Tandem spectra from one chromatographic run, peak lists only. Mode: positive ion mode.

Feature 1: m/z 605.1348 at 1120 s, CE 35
#	peak_mz	Intensity
1	558.954	6.0
2	517.136	2.7
3	473.176	1.6
4	471.055	7.0
5	465.058	1.3
6	443.101	1.3
7	435.358	2.6
8	434.147	1.4
9	407.104	1.4
10	397.058	100.0
11	395.101	2.4
12	379.103	2.4
13	338.968	1.7
14	307.220	2.5

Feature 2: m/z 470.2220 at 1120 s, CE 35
#	peak_mz	Intensity
1	453.138	9.0
2	425.089	100.0
3	407.153	4.0
4	389.251	3.9
5	379.230	9.4
6	367.047	1.6
7	365.132	2.7
8	335.095	6.8
9	323.067	17.9
10	301.088	2.0
11	289.055	1.5
12	277.148	7.2
13	263.014	1.7
14	245.177	5.4

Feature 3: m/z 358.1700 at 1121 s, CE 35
#	peak_mz	Intensity
1	340.763	44.4
2	339.940	13.3
3	295.013	100.0
4	294.197	11.2
5	276.922	1.9
6	258.860	32.0
7	257.977	6.4
8	241.026	2.0
9	226.010	2.3
10	208.909	12.0
11	178.841	3.3
12	162.977	2.9
13	150.059	2.3
14	114.892	7.3

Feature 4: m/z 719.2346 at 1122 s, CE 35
#	peak_mz	Intensity
1	624.293	46.5
2	621.158	52.9
3	587.037	100.0
4	585.097	64.3
5	557.212	11.8
6	553.299	11.2
7	548.553	51.3
8	516.332	32.1
9	441.107	11.0
10	395.262	8.7
11	313.228	44.3
12	301.037	8.1

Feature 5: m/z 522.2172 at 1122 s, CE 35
#	peak_mz	Intensity
1	352.220	1.5
2	314.163	4.5
3	182.054	100.0
4	164.991	16.0

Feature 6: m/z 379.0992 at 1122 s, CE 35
#	peak_mz	Intensity
1	362.159	50.5
2	350.158	18.7
3	349.114	37.0
4	335.979	66.8
5	334.929	34.4
6	332.893	56.8
7	313.163	66.3
8	307.008	26.3
9	291.720	35.4
10	277.993	24.9
11	251.058	41.2
12	247.042	100.0
13	230.991	22.2
14	179.079	17.6

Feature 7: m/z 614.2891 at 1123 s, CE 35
#	peak_mz	Intensity
1	547.898	10.7
2	517.390	7.3
3	510.272	9.9
4	485.300	17.7
5	482.833	17.8
6	444.102	29.4
7	442.800	8.4
8	439.064	8.3
9	438.026	100.0
10	433.187	7.5
11	419.821	9.3
12	392.165	30.2
13	362.167	14.2
14	332.023	34.4

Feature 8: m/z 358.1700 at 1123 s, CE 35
#	peak_mz	Intensity
1	294.943	100.0
2	294.262	16.4
3	276.945	2.0
4	258.862	28.0
5	240.758	1.7
6	225.996	2.0
7	208.775	12.6
8	162.921	2.0
9	150.089	2.4
10	144.994	1.1
11	133.007	1.6
12	114.901	5.7

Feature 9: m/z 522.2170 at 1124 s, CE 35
#	peak_mz	Intensity
1	352.041	1.2
2	314.181	3.6
3	181.960	100.0
4	164.954	17.1

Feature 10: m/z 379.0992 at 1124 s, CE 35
#	peak_mz	Intensity
1	370.994	4.5
2	363.113	100.0
3	345.159	17.2
4	337.170	4.1
5	319.063	32.8
6	291.019	20.2
7	276.969	5.5
8	264.876	5.4
9	250.964	5.1
10	249.016	4.5
11	246.858	6.7
12	219.007	23.8
13	201.061	33.0
14	129.936	6.8

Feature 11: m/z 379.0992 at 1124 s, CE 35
#	peak_mz	Intensity
1	362.045	23.1
2	361.072	49.4
3	349.090	24.3
4	336.019	38.1
5	334.158	30.4
6	321.101	55.6
7	313.115	38.9
8	298.029	20.6
9	296.311	20.7
10	277.058	30.4
11	251.199	29.0
12	248.221	19.8
13	246.943	100.0
14	217.115	18.6

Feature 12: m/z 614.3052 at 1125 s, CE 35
#	peak_mz	Intensity
1	594.115	17.7
2	568.028	19.4
3	549.941	24.8
4	548.848	20.7
5	532.501	46.5
6	517.374	16.4
7	450.316	22.0
8	443.534	43.8
9	439.066	22.7
10	438.076	100.0
11	437.306	46.9
12	395.266	15.6
13	378.132	39.7
14	365.330	21.3

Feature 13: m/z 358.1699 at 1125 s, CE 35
#	peak_mz	Intensity
1	340.721	49.9
2	339.652	7.7
3	294.967	100.0
4	294.265	15.8
5	277.092	1.5
6	258.780	30.5
7	258.066	6.1
8	240.928	2.3
9	226.089	3.2
10	208.772	15.5
11	162.976	1.7
12	149.942	2.8
13	133.045	1.3
14	114.964	6.5

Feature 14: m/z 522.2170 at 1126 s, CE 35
#	peak_mz	Intensity
1	314.195	2.5
2	182.002	100.0
3	165.025	15.6

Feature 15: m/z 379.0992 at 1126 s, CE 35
#	peak_mz	Intensity
1	363.029	100.0
2	345.113	29.0
3	337.016	5.2
4	334.983	10.9
5	334.039	9.0
6	320.985	4.9
7	319.086	18.6
8	318.294	6.0
9	290.895	14.5
10	251.145	4.5
11	247.008	10.9
12	232.057	5.6
13	219.057	21.4
14	200.976	22.4

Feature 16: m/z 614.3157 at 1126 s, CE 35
#	peak_mz	Intensity
1	595.167	8.1
2	577.762	5.7
3	568.078	11.5
4	538.760	17.6
5	532.458	4.4
6	523.945	5.6
7	469.842	12.0
8	463.275	5.3
9	444.086	10.8
10	438.083	100.0
11	432.219	7.2
12	405.045	12.3
13	331.989	5.3
14	278.030	4.4

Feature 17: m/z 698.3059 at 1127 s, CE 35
#	peak_mz	Intensity
1	662.770	59.4
2	640.841	100.0
3	623.114	17.4
4	578.982	17.5
5	576.484	21.1
6	529.733	21.6
7	528.070	20.9
8	473.039	43.3
9	289.095	5.0

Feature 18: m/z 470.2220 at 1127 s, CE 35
#	peak_mz	Intensity
1	452.057	1.3
2	438.046	2.6
3	426.057	2.5
4	425.114	2.2
5	424.120	100.0
6	381.810	1.5
7	378.157	18.0
8	366.312	2.6
9	360.127	2.0
10	350.284	1.2
11	335.909	8.0
12	324.794	1.2
13	322.031	2.0
14	276.132	9.5

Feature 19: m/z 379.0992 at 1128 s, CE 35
#	peak_mz	Intensity
1	363.153	100.0
2	361.964	10.4
3	345.174	30.1
4	337.120	8.2
5	335.194	18.2
6	321.099	10.4
7	319.014	18.9
8	290.884	13.4
9	261.018	10.0
10	251.165	8.4
11	248.208	5.7
12	247.090	6.7
13	219.027	19.2
14	201.086	32.7

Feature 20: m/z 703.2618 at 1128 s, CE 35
#	peak_mz	Intensity
1	654.963	29.1
2	643.064	15.7
3	589.165	25.6
4	582.314	53.8
5	570.901	100.0
6	568.825	34.4
7	537.245	49.6
8	536.313	23.0
9	535.516	14.6
10	532.301	33.2
11	517.769	32.5
12	363.363	89.5
13	361.026	45.4
14	359.013	39.1

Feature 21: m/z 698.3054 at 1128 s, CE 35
#	peak_mz	Intensity
1	681.066	98.5
2	679.475	15.5
3	653.184	24.0
4	601.337	16.9
5	595.002	96.6
6	570.033	33.4
7	565.179	75.1
8	559.186	76.3
9	493.121	34.0
10	447.470	52.0
11	362.914	74.0
12	300.812	100.0
13	221.142	58.3

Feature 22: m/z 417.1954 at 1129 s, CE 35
#	peak_mz	Intensity
1	399.124	100.0
2	395.249	65.6
3	393.659	41.8
4	372.016	40.8
5	361.378	54.6
6	358.970	56.7
7	356.668	47.0
8	355.151	65.9
9	350.004	49.6
10	327.157	54.2
11	319.211	68.2
12	313.179	81.1
13	287.909	66.9
14	162.867	85.7

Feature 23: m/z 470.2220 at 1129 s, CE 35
#	peak_mz	Intensity
1	452.416	3.7
2	424.179	100.0
3	411.908	1.6
4	407.271	1.5
5	398.071	1.9
6	382.472	3.3
7	378.059	14.9
8	365.947	1.8
9	360.132	5.4
10	336.944	2.4
11	322.103	4.0
12	304.153	1.4
13	276.070	6.8
14	262.210	2.3

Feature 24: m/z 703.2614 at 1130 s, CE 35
#	peak_mz	Intensity
1	685.245	35.9
2	684.513	40.0
3	655.623	26.0
4	615.289	15.0
5	586.695	7.6
6	568.771	11.2
7	537.150	7.9
8	535.372	15.6
9	532.600	100.0
10	523.172	9.0
11	363.094	27.3

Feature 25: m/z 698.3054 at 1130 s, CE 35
#	peak_mz	Intensity
1	681.225	74.5
2	632.243	58.8
3	571.177	34.7
4	567.299	27.9
5	565.412	62.6
6	490.837	100.0
7	387.227	63.1
8	274.986	40.4

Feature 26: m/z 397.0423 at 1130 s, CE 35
#	peak_mz	Intensity
1	378.988	70.2
2	367.031	9.7
3	366.180	7.7
4	360.867	8.5
5	351.018	55.8
6	335.119	52.0
7	309.069	6.8
8	306.877	100.0
9	289.059	6.2
10	280.852	34.7
11	273.019	7.3
12	262.953	60.4
13	261.023	51.6
14	248.966	38.2

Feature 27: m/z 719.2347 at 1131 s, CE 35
#	peak_mz	Intensity
1	702.812	22.6
2	658.071	30.4
3	615.623	100.0
4	589.069	95.4
5	587.102	16.2
6	553.112	38.7
7	544.759	23.8
8	529.003	43.6
9	408.787	66.5
10	267.182	25.1

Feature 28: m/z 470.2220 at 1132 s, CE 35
#	peak_mz	Intensity
1	437.397	1.9
2	424.037	100.0
3	402.748	2.3
4	387.830	2.1
5	378.084	10.3
6	366.438	2.0
7	360.050	3.4
8	345.901	1.6
9	337.283	1.7
10	336.120	3.9
11	334.043	2.1
12	321.978	2.8
13	277.219	2.6
14	276.093	12.1

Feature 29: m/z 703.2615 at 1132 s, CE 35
#	peak_mz	Intensity
1	657.017	77.0
2	653.617	37.8
3	612.858	20.0
4	537.489	26.4
5	536.168	16.2
6	532.916	100.0
7	526.770	82.5
8	513.174	39.5
9	500.185	25.1
10	449.042	39.8
11	421.106	47.5
12	419.053	12.4

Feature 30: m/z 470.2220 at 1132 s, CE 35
#	peak_mz	Intensity
1	453.045	3.7
2	425.095	100.0
3	406.996	4.7
4	395.207	2.2
5	379.188	8.1
6	378.135	2.5
7	366.896	2.4
8	347.056	5.7
9	337.043	2.3
10	335.139	6.7
11	323.057	16.9
12	289.115	4.0
13	277.047	6.0
14	245.056	7.4

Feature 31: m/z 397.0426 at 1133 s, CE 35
#	peak_mz	Intensity
1	378.980	79.1
2	367.143	7.6
3	366.149	5.8
4	360.961	8.2
5	351.033	60.8
6	335.025	54.1
7	309.012	10.4
8	306.920	100.0
9	289.038	7.6
10	280.848	37.5
11	273.059	6.8
12	263.007	54.1
13	260.970	42.3
14	248.924	43.6

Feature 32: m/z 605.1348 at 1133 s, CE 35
#	peak_mz	Intensity
1	487.959	2.2
2	471.106	9.9
3	442.819	2.7
4	435.112	1.6
5	434.210	1.9
6	428.967	1.4
7	400.827	1.9
8	397.097	100.0
9	394.874	4.0
10	382.872	3.4
11	366.370	3.0
12	335.168	3.1
13	306.947	2.8
14	281.113	3.7

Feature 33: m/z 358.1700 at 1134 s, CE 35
#	peak_mz	Intensity
1	342.862	100.0
2	325.058	93.0
3	324.350	40.6
4	306.961	14.5
5	296.890	19.0
6	295.883	15.6
7	294.195	24.0
8	289.066	18.7
9	276.896	8.1
10	271.243	8.9
11	260.768	6.6
12	258.858	6.8
13	179.913	5.8
14	162.948	8.8

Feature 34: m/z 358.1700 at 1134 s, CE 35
#	peak_mz	Intensity
1	342.055	16.7
2	338.288	3.8
3	314.356	6.0
4	313.321	5.0
5	295.813	100.0
6	294.909	50.7
7	277.992	5.6
8	271.174	5.6
9	264.062	5.6
10	259.783	26.6
11	254.936	5.1
12	209.860	10.8
13	208.811	13.7
14	116.073	3.6

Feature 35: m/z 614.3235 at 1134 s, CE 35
#	peak_mz	Intensity
1	573.759	18.6
2	550.038	26.7
3	547.159	18.3
4	484.074	11.8
5	437.954	100.0
6	415.953	9.7
7	405.192	11.8
8	395.922	7.1
9	378.223	10.2
10	365.831	4.2
11	347.416	9.4
12	332.175	16.8
13	272.133	3.4
14	253.970	3.4

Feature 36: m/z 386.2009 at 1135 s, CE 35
#	peak_mz	Intensity
1	368.135	63.0
2	342.414	12.7
3	340.889	35.8
4	340.112	26.3
5	324.231	40.8
6	314.310	42.7
7	313.362	12.2
8	296.265	33.0
9	294.906	38.7
10	291.122	21.6
11	281.850	100.0
12	280.785	15.7
13	270.289	19.4
14	240.103	19.9

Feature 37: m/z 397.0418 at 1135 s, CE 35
#	peak_mz	Intensity
1	379.024	71.4
2	367.116	10.4
3	366.117	7.2
4	360.890	9.1
5	351.039	48.4
6	335.080	69.5
7	309.007	10.9
8	306.954	100.0
9	288.974	8.0
10	280.932	48.1
11	272.979	9.3
12	262.994	51.8
13	260.991	44.9
14	249.022	36.3

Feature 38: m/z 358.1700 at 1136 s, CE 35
#	peak_mz	Intensity
1	342.773	92.5
2	324.802	100.0
3	323.958	8.4
4	306.937	10.3
5	296.994	12.5
6	295.981	5.5
7	295.170	4.8
8	294.231	26.1
9	288.946	19.6
10	276.824	6.2
11	271.175	5.6
12	260.800	4.9
13	197.972	9.2
14	162.846	6.9

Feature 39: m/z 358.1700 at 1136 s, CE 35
#	peak_mz	Intensity
1	350.860	4.2
2	329.325	3.1
3	296.796	3.1
4	296.063	100.0
5	295.111	61.6
6	294.343	15.3
7	259.897	26.3
8	259.083	14.2
9	230.056	3.9
10	226.141	3.6
11	209.894	7.2
12	208.902	7.3
13	178.887	3.8
14	114.985	6.0

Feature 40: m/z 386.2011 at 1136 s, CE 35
#	peak_mz	Intensity
1	371.267	11.5
2	368.345	69.1
3	366.112	8.5
4	345.199	9.1
5	340.240	25.0
6	324.345	16.4
7	319.247	9.0
8	294.870	69.0
9	281.884	100.0
10	281.102	57.6
11	247.135	11.9
12	228.742	9.3
13	219.148	10.1
14	114.840	9.7

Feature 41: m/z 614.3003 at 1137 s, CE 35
#	peak_mz	Intensity
1	521.078	13.7
2	484.934	44.1
3	482.176	31.9
4	443.010	42.7
5	437.979	100.0
6	435.878	32.9
7	433.329	32.8
8	406.148	19.5
9	377.949	13.5
10	364.869	24.1
11	363.395	39.9
12	356.048	17.4
13	328.891	26.0
14	278.193	17.0

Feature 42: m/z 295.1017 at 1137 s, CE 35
#	peak_mz	Intensity
1	285.858	23.5
2	276.927	81.7
3	271.308	31.5
4	259.038	51.2
5	248.845	17.2
6	240.978	20.5
7	228.108	100.0
8	214.032	72.3
9	205.025	53.7
10	175.012	20.5
11	144.947	38.0
12	133.004	26.2
13	114.911	61.8
14	96.948	22.6

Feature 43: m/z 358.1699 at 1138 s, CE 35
#	peak_mz	Intensity
1	342.769	67.8
2	324.758	100.0
3	307.298	3.2
4	297.005	9.2
5	296.026	8.2
6	295.189	3.9
7	294.298	22.7
8	288.949	12.5
9	271.169	5.6
10	258.898	5.6
11	228.011	2.9
12	198.127	3.7
13	179.997	5.0
14	163.004	3.2

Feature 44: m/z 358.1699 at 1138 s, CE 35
#	peak_mz	Intensity
1	341.675	68.3
2	338.741	3.9
3	313.113	8.5
4	295.949	100.0
5	294.977	50.0
6	294.291	13.7
7	292.266	3.5
8	259.856	31.6
9	258.805	11.8
10	226.102	5.1
11	210.026	8.0
12	178.957	4.5
13	115.992	4.5
14	114.885	4.1

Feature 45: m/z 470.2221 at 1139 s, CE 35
#	peak_mz	Intensity
1	452.974	4.6
2	425.147	100.0
3	407.185	2.6
4	379.260	9.3
5	378.438	2.9
6	367.117	4.0
7	351.013	2.1
8	335.080	5.6
9	323.140	18.1
10	289.060	2.8
11	277.059	7.7
12	276.145	2.4
13	262.978	2.1
14	245.286	2.5

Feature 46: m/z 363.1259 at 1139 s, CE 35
#	peak_mz	Intensity
1	345.110	100.0
2	344.387	29.3
3	333.231	80.6
4	326.921	30.2
5	317.154	23.9
6	315.088	47.3
7	303.113	42.1
8	301.044	87.6
9	281.205	71.9
10	274.956	29.0
11	273.130	57.8
12	258.040	30.9
13	231.084	81.6
14	214.927	25.3

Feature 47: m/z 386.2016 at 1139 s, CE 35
#	peak_mz	Intensity
1	376.912	80.6
2	369.099	47.3
3	368.011	100.0
4	326.116	33.3
5	298.137	28.9
6	295.040	49.1
7	293.099	21.9
8	282.200	49.8
9	281.327	25.5
10	277.816	23.6
11	258.886	29.4
12	257.965	17.5
13	257.195	17.3
14	238.026	32.3

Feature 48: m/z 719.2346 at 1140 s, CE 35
#	peak_mz	Intensity
1	702.498	61.4
2	555.904	62.2
3	543.988	100.0
4	517.231	85.0
5	358.000	36.5

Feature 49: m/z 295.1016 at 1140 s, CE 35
#	peak_mz	Intensity
1	277.159	64.2
2	271.264	85.4
3	259.104	59.7
4	249.029	32.9
5	241.130	37.0
6	228.135	100.0
7	214.092	70.5
8	205.001	43.8
9	190.158	25.6
10	175.077	14.1
11	145.012	37.5
12	132.864	26.5
13	114.966	62.7
14	97.083	23.0

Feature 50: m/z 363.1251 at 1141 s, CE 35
#	peak_mz	Intensity
1	345.205	54.1
2	344.376	29.4
3	332.797	20.3
4	316.885	34.5
5	315.022	80.3
6	302.982	37.6
7	300.983	100.0
8	295.916	27.8
9	283.201	34.2
10	281.149	74.0
11	272.853	60.5
12	260.855	25.5
13	259.130	43.8
14	231.129	63.9

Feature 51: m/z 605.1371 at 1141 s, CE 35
#	peak_mz	Intensity
1	586.839	2.7
2	473.173	1.7
3	471.071	5.1
4	470.162	1.6
5	400.719	1.8
6	397.128	100.0
7	395.032	8.9
8	379.199	1.0
9	353.020	1.2
10	307.103	2.6
11	281.010	1.0
12	277.310	1.0
13	273.058	1.5
14	200.830	1.1

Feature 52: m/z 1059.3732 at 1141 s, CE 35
#	peak_mz	Intensity
1	870.048	100.0

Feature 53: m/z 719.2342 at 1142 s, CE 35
#	peak_mz	Intensity
1	615.627	57.0
2	588.348	20.0
3	585.822	100.0
4	544.985	42.2
5	528.493	72.2
6	461.987	15.3

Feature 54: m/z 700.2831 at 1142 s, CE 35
#	peak_mz	Intensity
1	682.007	42.1
2	671.141	23.3
3	656.172	63.2
4	530.523	22.9
5	529.489	51.7
6	523.876	37.5
7	523.247	54.8
8	471.529	100.0
9	448.939	77.5
10	431.414	38.6
11	360.116	72.7
12	337.160	35.9

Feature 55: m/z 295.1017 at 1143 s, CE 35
#	peak_mz	Intensity
1	277.149	49.7
2	271.303	34.0
3	258.893	58.4
4	250.208	26.8
5	249.019	31.5
6	241.080	20.7
7	228.145	73.7
8	214.114	100.0
9	205.095	68.5
10	190.130	20.3
11	145.009	32.8
12	133.084	17.2
13	114.906	49.3
14	97.041	18.2

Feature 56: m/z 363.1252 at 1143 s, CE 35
#	peak_mz	Intensity
1	345.115	55.9
2	344.122	19.9
3	333.197	31.4
4	327.018	14.4
5	317.091	16.9
6	315.228	42.7
7	302.832	11.3
8	300.927	100.0
9	294.243	11.4
10	283.034	40.8
11	275.071	13.6
12	273.073	40.8
13	247.108	18.0
14	231.194	52.6

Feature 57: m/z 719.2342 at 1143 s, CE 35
#	peak_mz	Intensity
1	703.491	51.0
2	675.110	61.8
3	670.677	89.5
4	661.252	59.9
5	654.105	37.7
6	558.867	19.8
7	556.028	58.3
8	550.670	63.9
9	543.363	100.0
10	531.181	12.4
11	313.149	37.8

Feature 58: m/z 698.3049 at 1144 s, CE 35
#	peak_mz	Intensity
1	653.016	76.9
2	649.187	100.0
3	630.725	83.2
4	577.888	66.8
5	564.113	59.8
6	546.141	41.1
7	476.804	15.2
8	460.153	17.5

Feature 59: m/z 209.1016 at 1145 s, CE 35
#	peak_mz	Intensity
1	200.226	1.9
2	194.120	1.9
3	193.157	4.5
4	191.101	22.5
5	185.983	1.6
6	181.074	8.3
7	177.049	5.1
8	167.997	15.1
9	165.110	1.3
10	162.916	100.0
11	153.081	2.2
12	144.983	6.8
13	134.887	1.3
14	121.106	1.6

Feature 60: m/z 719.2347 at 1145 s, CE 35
#	peak_mz	Intensity
1	634.513	21.7
2	630.190	35.7
3	556.194	82.3
4	483.085	100.0

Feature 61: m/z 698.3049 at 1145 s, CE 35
#	peak_mz	Intensity
1	654.441	23.3
2	625.605	36.1
3	596.000	34.1
4	577.755	43.0
5	573.015	48.9
6	570.088	29.7
7	530.103	100.0
8	511.377	37.8
9	494.916	65.4
10	491.849	67.1
11	360.340	63.5
12	359.014	23.8
13	323.250	23.6
14	220.917	24.6

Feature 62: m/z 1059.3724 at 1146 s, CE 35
#	peak_mz	Intensity
1	867.266	84.8
2	451.365	100.0

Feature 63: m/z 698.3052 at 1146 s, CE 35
#	peak_mz	Intensity
1	680.642	77.7
2	593.741	34.9
3	554.306	73.4
4	517.972	54.4
5	506.792	19.2
6	358.104	11.8
7	294.718	100.0

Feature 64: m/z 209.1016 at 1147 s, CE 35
#	peak_mz	Intensity
1	200.137	2.5
2	194.088	4.5
3	192.964	2.6
4	190.962	21.0
5	180.957	5.6
6	176.947	5.1
7	168.024	7.3
8	162.943	100.0
9	145.066	7.1
10	138.996	1.2
11	135.066	2.3
12	125.046	1.1
13	108.970	1.0
14	81.081	1.1

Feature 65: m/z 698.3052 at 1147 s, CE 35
#	peak_mz	Intensity
1	668.217	43.4
2	580.126	44.8
3	567.009	100.0
4	563.449	89.7
5	535.344	42.8
6	460.200	21.4

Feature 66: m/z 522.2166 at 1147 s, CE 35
#	peak_mz	Intensity
1	505.185	5.3
2	461.093	6.6
3	425.205	11.6
4	419.211	5.5
5	394.224	9.2
6	379.048	7.9
7	364.226	8.6
8	353.332	13.4
9	352.116	5.5
10	315.143	8.7
11	183.158	40.9
12	182.013	100.0
13	166.103	5.5
14	164.979	15.2

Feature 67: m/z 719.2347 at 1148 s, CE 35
#	peak_mz	Intensity
1	620.713	44.7
2	586.885	38.1
3	558.544	43.1
4	545.021	11.9
5	520.697	84.1
6	509.195	23.8
7	442.823	100.0
8	358.209	33.9

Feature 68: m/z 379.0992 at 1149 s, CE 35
#	peak_mz	Intensity
1	361.024	100.0
2	343.291	18.1
3	318.663	17.8
4	306.973	23.7
5	303.070	15.8
6	290.871	21.9
7	289.108	16.5
8	275.966	20.3
9	273.003	18.3
10	271.103	14.9
11	245.123	28.2
12	243.062	19.6
13	231.080	21.9
14	180.982	59.0

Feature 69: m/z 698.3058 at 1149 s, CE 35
#	peak_mz	Intensity
1	602.005	100.0
2	600.749	23.2
3	567.371	22.9
4	566.086	27.3
5	560.116	39.8
6	396.069	30.5

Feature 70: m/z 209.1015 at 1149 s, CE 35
#	peak_mz	Intensity
1	193.092	5.0
2	192.238	1.5
3	190.972	23.6
4	180.921	1.7
5	177.081	3.6
6	168.080	10.9
7	162.864	100.0
8	153.149	2.7
9	151.082	3.4
10	147.164	1.9
11	144.974	8.5
12	139.064	2.1
13	136.968	1.4
14	102.900	1.7

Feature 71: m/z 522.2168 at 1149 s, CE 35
#	peak_mz	Intensity
1	504.854	5.0
2	479.136	4.7
3	477.106	5.3
4	442.333	3.6
5	425.206	6.7
6	419.291	5.3
7	418.515	4.5
8	389.974	3.8
9	359.700	5.2
10	352.808	14.4
11	183.031	57.8
12	182.061	100.0
13	166.052	4.1
14	164.982	13.3

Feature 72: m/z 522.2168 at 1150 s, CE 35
#	peak_mz	Intensity
1	479.543	4.3
2	477.944	4.5
3	458.214	8.9
4	395.107	12.4
5	389.843	3.5
6	362.159	3.3
7	354.290	5.6
8	331.803	3.8
9	316.127	4.7
10	283.293	3.6
11	184.004	16.4
12	183.136	23.5
13	182.009	100.0
14	165.054	16.8

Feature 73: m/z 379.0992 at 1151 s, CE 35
#	peak_mz	Intensity
1	361.362	40.8
2	342.695	12.0
3	334.032	34.1
4	333.006	25.2
5	313.136	26.4
6	302.374	19.5
7	291.115	15.7
8	277.072	25.0
9	263.275	19.3
10	249.126	20.5
11	247.168	100.0
12	231.105	18.1
13	229.970	19.6
14	181.063	17.9

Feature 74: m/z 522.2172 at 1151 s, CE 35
#	peak_mz	Intensity
1	505.465	7.2
2	494.880	3.4
3	476.927	2.9
4	463.145	9.3
5	433.025	8.8
6	431.087	3.2
7	389.294	3.0
8	352.223	9.7
9	315.040	5.2
10	298.888	3.6
11	183.096	51.2
12	182.182	100.0
13	166.108	8.2
14	165.061	8.6

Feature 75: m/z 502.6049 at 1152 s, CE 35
#	peak_mz	Intensity
1	484.323	50.0
2	458.355	24.9
3	438.929	28.5
4	435.459	17.1
5	415.056	15.6
6	398.087	46.4
7	379.056	11.3
8	373.680	17.0
9	368.034	100.0
10	361.250	43.3
11	358.180	20.6
12	350.024	17.5
13	339.730	12.1
14	277.926	16.7

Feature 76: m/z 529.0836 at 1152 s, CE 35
#	peak_mz	Intensity
1	395.067	100.0

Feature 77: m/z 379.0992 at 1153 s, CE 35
#	peak_mz	Intensity
1	360.786	19.2
2	351.237	14.8
3	349.102	36.6
4	335.284	13.7
5	334.326	15.7
6	332.898	15.3
7	319.180	18.5
8	313.176	43.9
9	288.950	18.7
10	276.941	82.1
11	247.138	100.0
12	231.167	37.4
13	216.922	15.5
14	129.974	21.4

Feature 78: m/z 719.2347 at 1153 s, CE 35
#	peak_mz	Intensity
1	701.042	15.8
2	670.078	69.5
3	621.307	44.9
4	585.220	100.0
5	490.492	23.1
6	468.816	20.7
7	451.404	22.2
8	417.383	31.5
9	395.080	18.3

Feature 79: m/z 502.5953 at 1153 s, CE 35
#	peak_mz	Intensity
1	484.581	8.2
2	482.140	19.7
3	472.272	14.0
4	456.323	46.6
5	455.520	6.8
6	453.701	14.0
7	442.128	16.9
8	425.143	14.0
9	412.004	10.8
10	397.696	100.0
11	394.962	5.8
12	367.650	5.6
13	353.041	5.5
14	294.120	33.5

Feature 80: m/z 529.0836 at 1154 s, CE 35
#	peak_mz	Intensity
1	395.185	100.0
2	366.986	3.0
3	365.152	1.7
4	357.882	1.1

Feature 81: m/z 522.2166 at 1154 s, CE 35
#	peak_mz	Intensity
1	479.441	2.0
2	478.062	6.7
3	475.012	2.2
4	465.545	1.9
5	434.227	2.1
6	419.487	10.5
7	397.321	2.1
8	315.936	2.8
9	184.133	8.2
10	182.976	3.3
11	182.054	100.0
12	167.105	1.8
13	165.847	3.1
14	164.933	9.8

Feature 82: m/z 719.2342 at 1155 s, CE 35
#	peak_mz	Intensity
1	701.309	72.0
2	587.024	100.0
3	585.609	40.0
4	466.900	26.5
5	365.232	45.4

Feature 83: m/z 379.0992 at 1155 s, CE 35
#	peak_mz	Intensity
1	362.035	35.3
2	360.932	21.0
3	343.171	9.1
4	336.043	100.0
5	334.105	26.5
6	333.108	25.3
7	320.203	11.8
8	276.872	14.9
9	254.148	12.8
10	251.135	38.3
11	247.048	32.7
12	245.145	14.7
13	241.935	11.9
14	231.145	12.4

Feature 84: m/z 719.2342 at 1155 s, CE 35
#	peak_mz	Intensity
1	691.025	80.7
2	676.193	64.9
3	589.470	58.1
4	585.894	65.9
5	558.407	85.6
6	535.324	38.6
7	513.142	100.0
8	432.010	22.9
9	398.195	70.7
10	395.179	24.5
11	381.187	28.6

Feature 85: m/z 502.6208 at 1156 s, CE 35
#	peak_mz	Intensity
1	456.195	73.1
2	415.161	15.9
3	403.905	14.8
4	397.710	100.0
5	396.198	16.1
6	367.938	62.5
7	346.968	19.5
8	340.160	15.7
9	332.925	15.5
10	332.051	25.2
11	329.002	18.6
12	308.722	16.4
13	293.927	13.9
14	292.816	19.1

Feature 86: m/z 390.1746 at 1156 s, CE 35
#	peak_mz	Intensity
1	372.703	6.8
2	371.942	22.1
3	360.085	6.5
4	343.852	6.7
5	330.974	6.7
6	301.937	13.7
7	294.123	14.9
8	286.072	100.0
9	242.255	5.4
10	228.225	7.3
11	208.954	5.1
12	182.039	31.0
13	165.029	13.3
14	135.941	5.3

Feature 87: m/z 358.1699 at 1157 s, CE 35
#	peak_mz	Intensity
1	340.775	48.9
2	340.175	17.4
3	339.164	2.8
4	295.062	100.0
5	276.842	2.0
6	258.982	34.9
7	258.232	9.8
8	240.956	2.4
9	226.171	2.5
10	208.836	16.5
11	178.893	2.1
12	162.878	3.1
13	149.966	3.3
14	114.895	8.2

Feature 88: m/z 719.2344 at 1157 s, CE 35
#	peak_mz	Intensity
1	614.739	37.9
2	587.320	100.0
3	560.500	38.1
4	557.142	16.4
5	530.563	41.4
6	507.074	26.2
7	494.470	55.2
8	478.799	22.7
9	300.923	32.0

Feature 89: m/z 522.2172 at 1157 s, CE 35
#	peak_mz	Intensity
1	450.160	2.3
2	433.651	1.0
3	352.216	5.0
4	314.154	1.9
5	182.034	100.0
6	165.063	20.1
7	147.016	1.3

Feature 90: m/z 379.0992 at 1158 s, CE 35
#	peak_mz	Intensity
1	362.231	8.9
2	337.088	7.7
3	335.991	100.0
4	334.956	5.9
5	334.166	51.2
6	324.183	6.8
7	307.277	11.2
8	251.228	31.7
9	249.072	7.8
10	246.994	6.5
11	245.228	10.0
12	218.177	9.2
13	148.123	10.6
14	138.069	8.0

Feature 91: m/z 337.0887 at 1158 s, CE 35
#	peak_mz	Intensity
1	328.366	13.3
2	320.180	15.0
3	319.046	96.4
4	318.076	14.2
5	291.086	50.3
6	289.147	10.7
7	277.102	29.1
8	275.152	17.4
9	265.129	14.1
10	263.123	16.6
11	233.181	14.9
12	217.184	26.2
13	188.992	13.9
14	175.090	100.0

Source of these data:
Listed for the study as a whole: Petroselinum crispum, blank sample
Acquired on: LTQ-FT (Thermo Fisher Scientific)
Sample: treatment: cultivation shelf grown; organism: Petroselinum crispum; cultivar: Paramount; tissue: shoot
Title: LC-MS analysis of parsley
Accession: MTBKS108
